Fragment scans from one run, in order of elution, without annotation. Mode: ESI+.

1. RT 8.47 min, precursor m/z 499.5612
{"peaks": [[226.9517, 100], [375.8118, 92], [261.2057, 77], [497.8161, 77], [497.2480, 75], [141.0549, 74], [314.3507, 74], [497.3888, 72], [378.3969, 70], [105.9853, 67]]}

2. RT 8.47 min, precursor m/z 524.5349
{"peaks": [[522.5974, 100], [522.8383, 29], [427.8494, 27], [306.9055, 25], [522.8747, 23], [521.3184, 23], [203.0805, 21], [522.3273, 21], [116.0936, 21], [485.4671, 21]]}

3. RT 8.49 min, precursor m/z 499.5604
{"peaks": [[226.9465, 100], [294.9354, 89], [455.4280, 89], [146.8826, 71], [482.3941, 71], [309.0985, 68], [496.7643, 65], [310.2891, 63], [220.2143, 60], [252.8732, 60]]}

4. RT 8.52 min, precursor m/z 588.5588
{"peaks": [[554.3712, 100], [554.8716, 46], [555.3734, 15], [134.9980, 13], [355.3336, 11], [283.2567, 10], [585.4866, 9], [586.4116, 9], [522.2873, 9], [550.8152, 9]]}

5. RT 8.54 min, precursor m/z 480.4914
{"peaks": [[426.2783, 100], [477.2507, 100], [439.3384, 95], [237.1003, 93], [226.9531, 89], [307.9904, 83], [383.3751, 83], [469.3505, 83], [315.0035, 82], [168.8737, 78]]}

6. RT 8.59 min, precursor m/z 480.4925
{"peaks": [[297.2364, 100], [232.1325, 96], [155.0701, 82], [477.2381, 82], [477.8556, 79], [444.2968, 78], [155.9709, 76], [478.3456, 75], [217.0867, 70], [413.9012, 70]]}

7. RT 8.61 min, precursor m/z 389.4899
{"peaks": [[255.2676, 100], [197.2267, 91], [313.3095, 70], [127.1481, 53], [387.0892, 50], [198.2267, 46], [347.3004, 45], [113.1283, 40], [165.9925, 40], [213.2193, 39]]}

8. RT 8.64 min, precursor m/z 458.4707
{"peaks": [[422.8007, 100], [456.2562, 94], [415.2709, 79], [422.3018, 76], [209.1475, 69], [456.3319, 69], [418.3081, 66], [388.8443, 56], [423.2878, 52], [414.2658, 50]]}

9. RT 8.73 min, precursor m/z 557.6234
{"peaks": [[554.3899, 100], [553.8818, 59], [554.8859, 54], [174.0244, 52], [515.9175, 52], [554.2809, 52], [555.3812, 51], [556.0203, 51], [415.8418, 48], [382.3780, 47]]}

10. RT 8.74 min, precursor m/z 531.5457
{"peaks": [[134.9994, 100], [529.3824, 66], [529.3259, 49], [313.3068, 48], [252.1791, 47], [320.7718, 43], [290.7230, 41], [77.0398, 41], [169.1865, 41], [361.1030, 41]]}

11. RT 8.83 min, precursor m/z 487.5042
{"peaks": [[260.0840, 100], [485.2870, 97], [183.9072, 81], [185.9448, 81], [485.7793, 76], [384.1347, 74], [352.8846, 73], [169.1942, 71], [235.1217, 71], [485.3980, 71]]}

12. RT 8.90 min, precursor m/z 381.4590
{"peaks": [[312.0476, 100], [224.9343, 98], [332.9091, 65], [315.0044, 63], [345.9817, 56], [213.7747, 54], [379.3457, 48], [90.9767, 38], [375.9468, 38], [357.1329, 27]]}

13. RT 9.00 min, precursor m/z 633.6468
{"peaks": [[226.9511, 100], [430.9118, 69], [498.9060, 59], [631.0557, 51], [255.2579, 43], [313.3131, 43], [354.2361, 40], [296.1157, 39], [439.2722, 34], [209.0762, 33]]}

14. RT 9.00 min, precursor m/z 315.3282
{"peaks": [[313.2089, 100], [290.0963, 75], [243.0446, 55], [274.0862, 52], [203.2110, 51], [207.2560, 51], [298.6790, 49], [278.3025, 48], [189.0021, 47], [226.8904, 46]]}

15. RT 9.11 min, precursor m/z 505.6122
{"peaks": [[255.2683, 100], [313.3072, 79], [141.1635, 71], [197.2241, 52], [153.1629, 36], [235.1769, 33], [418.8258, 33], [272.2672, 32], [502.3518, 32], [352.8999, 31]]}

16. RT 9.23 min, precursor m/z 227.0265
{"peaks": [[159.0200, 100], [121.1352, 96], [100.9894, 82], [91.0031, 78], [197.1773, 73], [108.1046, 72], [211.0682, 69], [171.1626, 57], [131.1130, 54], [165.0806, 52]]}

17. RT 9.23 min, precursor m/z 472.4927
{"peaks": [[271.0730, 100], [407.0928, 68], [469.5523, 65], [269.0431, 52], [266.0548, 42], [349.8347, 42], [402.0768, 42], [394.9359, 42], [339.0754, 37], [406.8581, 37]]}

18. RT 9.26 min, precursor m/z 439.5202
{"peaks": [[439.5264, 100], [437.3861, 46], [437.4363, 14], [397.3840, 11], [437.5100, 11], [272.1106, 11], [181.2133, 9], [309.0642, 9], [406.3646, 9], [391.7310, 9]]}

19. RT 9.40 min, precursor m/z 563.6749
{"peaks": [[313.3074, 100], [226.9498, 93], [255.2660, 88], [362.9263, 85], [314.3122, 54], [561.3909, 47], [117.0898, 45], [560.7189, 44], [395.7703, 42], [217.1103, 40]]}

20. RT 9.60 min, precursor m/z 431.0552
{"peaks": [[226.9497, 100], [158.9640, 23], [362.9273, 20], [429.3185, 16], [415.2408, 15], [397.6884, 15], [271.2802, 13], [228.9542, 13], [294.9360, 13], [227.9587, 11]]}

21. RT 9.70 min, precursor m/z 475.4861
{"peaks": [[270.9765, 100], [406.9516, 78], [473.3418, 62], [134.9988, 54], [338.9592, 47], [226.9501, 42], [134.8524, 37], [472.3123, 33], [217.1070, 33], [156.9938, 31]]}

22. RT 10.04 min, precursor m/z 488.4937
{"peaks": [[288.9250, 100], [220.0670, 98], [431.2026, 93], [485.3712, 83], [123.9382, 76], [486.3456, 71], [216.9110, 69], [226.9542, 67], [355.1470, 66], [444.2745, 66]]}

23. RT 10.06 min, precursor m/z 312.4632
{"peaks": [[274.1292, 100], [303.7835, 100], [272.2644, 98], [158.9774, 96], [196.9405, 94], [275.2703, 94], [98.9229, 81], [185.7772, 75], [115.0477, 71], [260.2838, 65]]}

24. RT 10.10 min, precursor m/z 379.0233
{"peaks": [[242.9246, 100], [243.9202, 32], [147.1239, 30], [343.2668, 30], [107.9678, 29], [377.1787, 28], [365.0926, 27], [127.1396, 23], [158.9648, 20], [240.2730, 20]]}

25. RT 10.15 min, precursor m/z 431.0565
{"peaks": [[226.9482, 100], [158.9617, 14], [429.2745, 10], [129.9823, 8], [293.0179, 7], [227.9609, 7], [343.3956, 7], [364.9896, 6], [245.0494, 6], [294.9421, 6]]}

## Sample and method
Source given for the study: Homo sapiens
MS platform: maXis
Study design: Skin swabs from many body sites of two healthy volunteers were analysed by LC-MS/MS to map the molecular composition of the skin surface in 3D. Beauty products used by the subjects and blanks are also included.
Study: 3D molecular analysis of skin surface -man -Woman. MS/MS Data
